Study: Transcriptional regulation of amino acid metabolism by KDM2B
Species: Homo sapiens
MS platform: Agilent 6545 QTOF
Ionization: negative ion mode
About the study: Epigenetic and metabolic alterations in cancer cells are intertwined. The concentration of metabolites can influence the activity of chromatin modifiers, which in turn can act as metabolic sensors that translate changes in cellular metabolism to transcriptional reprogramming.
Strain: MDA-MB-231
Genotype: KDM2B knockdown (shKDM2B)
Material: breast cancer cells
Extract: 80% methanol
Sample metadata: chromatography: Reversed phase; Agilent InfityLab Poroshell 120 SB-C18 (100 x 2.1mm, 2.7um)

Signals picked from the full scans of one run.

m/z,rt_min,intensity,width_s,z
508.0315,10.93,4.9e4,4,-
246.9810,10.94,1.8e5,32,-
254.0305,10.94,1.2e5,5,-
317.0070,10.94,7.5e4,8,-
343.0037,10.94,6.6e4,15,-
154.9915,10.95,4.3e4,253,-
423.1243,10.96,1.4e5,4,1
171.1017,10.96,6.2e4,9,-
526.1660,10.97,1.8e5,5,1
310.9970,10.97,1.6e5,41,-
385.0114,10.97,7.6e4,10,1
461.0262,10.98,4.6e4,15,-
255.0261,10.99,1.4e5,62,-
365.0243,10.99,1.1e5,10,-
242.9853,10.99,7.6e4,21,-
180.8987,10.99,6.5e4,40,-
459.0111,10.99,4.6e4,13,-
224.0710,10.99,4.6e4,6,-
267.0064,11.00,5.7e4,38,-
259.1184,11.02,4.5e4,8,-
224.9944,11.03,8.2e4,96,-
459.0475,11.05,5.4e4,22,-
377.0435,11.05,4.8e4,6,-
288.9915,11.07,1.2e5,21,-
250.9943,11.07,8.5e4,55,-
384.9936,11.07,7.7e4,5,-
407.0351,11.08,6.0e4,48,-
511.2563,11.08,5.7e4,4,1
245.1396,11.09,2.8e5,4,1
287.1401,11.09,8.3e4,4,1
324.9930,11.10,1.2e5,55,-
298.9961,11.10,7.3e4,6,-
423.1241,11.10,7.0e4,6,1
437.0249,11.10,4.3e4,3,-
347.0333,11.11,8.8e4,122,-
243.1603,11.11,7.9e4,5,-
228.9895,11.11,6.6e4,20,-
281.0045,11.11,5.8e4,8,-
357.1014,11.12,5.7e4,5,-
227.1282,11.13,1.2e5,5,1
202.0185,11.13,4.9e4,4,-
259.1549,11.14,9.8e4,6,-
200.9971,11.14,4.8e4,74,-
1154.2105,11.16,7.7e4,5,3
102.9553,11.17,2.5e5,429,-
222.9993,11.17,1.2e5,53,-
194.9879,11.17,1.1e5,269,-
317.0232,11.17,8.2e4,38,-
409.0140,11.17,4.6e4,5,-
303.0076,11.18,1.3e5,95,-
273.1345,11.18,1.3e5,6,-
345.1555,11.18,4.8e4,5,-
451.0228,11.18,4.6e4,6,-
273.0168,11.19,3.5e5,224,-
185.0811,11.19,6.8e4,5,-
197.0024,11.21,5.6e4,68,-
377.0435,11.21,4.7e4,7,-
294.9822,11.22,3.2e5,22,-
236.0411,11.22,1.1e5,73,-
258.1714,11.24,1.2e5,6,-
319.0382,11.25,1.7e5,59,-
697.8719,11.25,5.2e4,4,2
365.0243,11.26,1.2e5,11,-
247.0279,11.26,9.5e4,4,-
313.0119,11.26,7.7e4,154,-
355.0205,11.27,3.9e5,182,-
303.0544,11.27,2.3e5,4,-
267.0773,11.27,2.3e5,5,1
120.0441,11.27,1.2e5,6,-
236.0958,11.30,1.5e5,4,-
713.4020,11.31,3.0e5,4,1
351.0086,11.31,2.3e5,172,-
368.9997,11.31,1.8e5,67,-
395.0346,11.31,7.8e4,116,-
206.0495,11.31,4.9e4,29,-
367.0208,11.33,1.1e5,18,-
344.9794,11.33,6.6e4,8,-
411.0469,11.33,6.0e4,5,-
377.0247,11.33,5.7e4,20,-
289.0081,11.34,8.7e4,10,-
257.1396,11.36,4.0e5,5,1
300.9911,11.36,1.4e5,26,-
253.0101,11.36,7.7e4,44,-
229.0088,11.36,7.6e4,14,-
407.0353,11.37,5.2e4,12,-
413.0258,11.38,1.1e5,162,-
293.0042,11.38,5.8e4,34,-
303.0076,11.39,1.2e5,96,-
389.1814,11.39,9.4e4,5,1
459.0482,11.39,6.2e4,4,1
375.0089,11.39,5.7e4,12,-
187.0964,11.40,8.8e4,13,-
395.0154,11.40,6.7e4,4,-
298.9961,11.40,6.2e4,28,-
259.1183,11.40,5.3e4,9,-
483.0288,11.40,5.3e4,67,-
399.0093,11.41,1.3e5,183,-
173.0447,11.41,1.1e5,168,-
409.0309,11.41,5.8e4,7,-
185.1176,11.42,9.3e4,7,-
311.0133,11.42,8.2e4,9,-
287.1977,11.42,5.8e4,3,-
287.0324,11.44,9.8e4,6,-
215.1281,11.44,6.9e4,5,-
376.9864,11.45,7.5e4,8,-
178.1225,11.45,6.7e4,5,-
221.1288,11.46,2.5e5,5,1
289.0086,11.46,8.9e4,14,-
267.1351,11.46,8.0e4,5,1
244.9849,11.47,8.1e4,12,-
302.0307,11.47,4.4e4,8,-
223.0973,11.48,2.8e5,5,1
283.0007,11.48,1.3e5,142,-
367.0026,11.48,1.1e5,15,-
288.9916,11.48,9.6e4,7,-
479.0174,11.48,5.4e4,21,-
368.9997,11.49,2.0e5,35,-
273.1345,11.51,7.5e4,6,-
267.0063,11.51,7.0e4,80,-
259.1549,11.51,4.7e4,5,-
381.1674,11.53,1.5e5,7,1
336.0393,11.55,1.8e5,5,-
300.0627,11.55,1.7e5,5,-
264.0366,11.55,1.3e5,133,-
944.4753,11.55,8.8e4,4,1
471.7334,11.55,7.8e4,5,2
346.0680,11.55,6.8e4,4,-
271.1556,11.55,6.1e4,6,-
338.0364,11.55,5.6e4,5,-
222.9992,11.56,9.8e4,5,-
241.1445,11.56,6.3e4,7,-
281.0027,11.57,1.1e5,21,-
367.0207,11.58,1.0e5,8,-
489.1986,11.59,4.7e4,8,1
469.0133,11.60,6.1e4,76,1
228.9895,11.60,5.5e4,12,-
187.1329,11.61,1.7e5,4,-
247.0001,11.61,1.2e5,10,-
223.0196,11.61,9.1e4,8,-
377.0248,11.61,6.7e4,9,-
383.0148,11.62,1.9e5,186,-
189.0351,11.62,6.0e4,39,-
461.0069,11.62,5.6e4,32,-
408.9924,11.63,5.9e4,9,-
411.0097,11.64,7.6e4,14,-
374.9903,11.64,6.9e4,13,-
309.1017,11.66,4.9e4,5,-
1034.5517,11.67,6.6e4,4,2
245.1395,11.68,7.0e4,7,-
231.1599,11.69,4.9e4,5,-
214.9931,11.74,5.7e4,10,-
186.9978,11.74,5.2e4,9,-
337.0290,11.75,2.5e5,179,-
222.9993,11.75,9.0e4,4,-
374.0135,11.75,5.6e4,111,-
427.0412,11.76,7.7e4,106,-
441.0202,11.76,5.1e4,105,-
367.0207,11.77,1.2e5,5,-
343.0197,11.77,1.1e5,14,-
289.1659,11.78,1.1e5,4,-
268.9852,11.78,9.7e4,64,-
459.0481,11.78,6.4e4,22,-
358.9955,11.79,3.8e5,103,-
329.0042,11.79,1.6e5,62,-
209.0943,11.79,1.5e5,4,1
298.9964,11.79,5.4e4,5,-
375.0090,11.80,7.3e4,7,-
188.9507,11.81,2.0e5,7,-
365.0239,11.82,1.3e5,59,-
259.1549,11.82,1.2e5,5,1
292.9867,11.82,8.2e4,9,-
317.0233,11.84,1.0e5,39,-
379.0397,11.85,8.0e4,89,-
387.0257,11.86,3.1e5,140,-
253.1081,11.86,1.7e5,6,1
287.0126,11.86,1.2e5,112,-
281.0027,11.86,7.2e4,6,-
377.0247,11.86,6.8e4,12,-
501.0202,11.87,5.6e4,75,-
417.0000,11.88,1.2e5,94,-
403.1975,11.88,1.2e5,15,1
271.1555,11.88,6.3e4,7,1
264.1374,11.89,1.8e5,4,-
296.1478,11.89,9.4e4,5,-
266.1345,11.89,5.5e4,5,-
273.1710,11.91,4.7e4,8,-
421.1867,11.92,6.2e4,5,1
251.0539,11.92,5.9e4,12,-
187.0966,11.92,4.5e4,9,-
418.2343,11.93,2.2e5,4,1
372.2295,11.93,1.3e5,5,-
265.0325,11.93,1.1e5,8,-
281.0457,11.93,8.7e4,7,-
356.0235,11.93,4.9e4,150,-
408.2065,11.93,4.5e4,5,-
397.0300,11.94,1.2e5,114,-
403.0209,11.94,1.1e5,54,-
311.0132,11.94,6.7e4,33,-
345.0176,11.94,6.6e4,39,-
334.1411,11.94,5.7e4,4,-
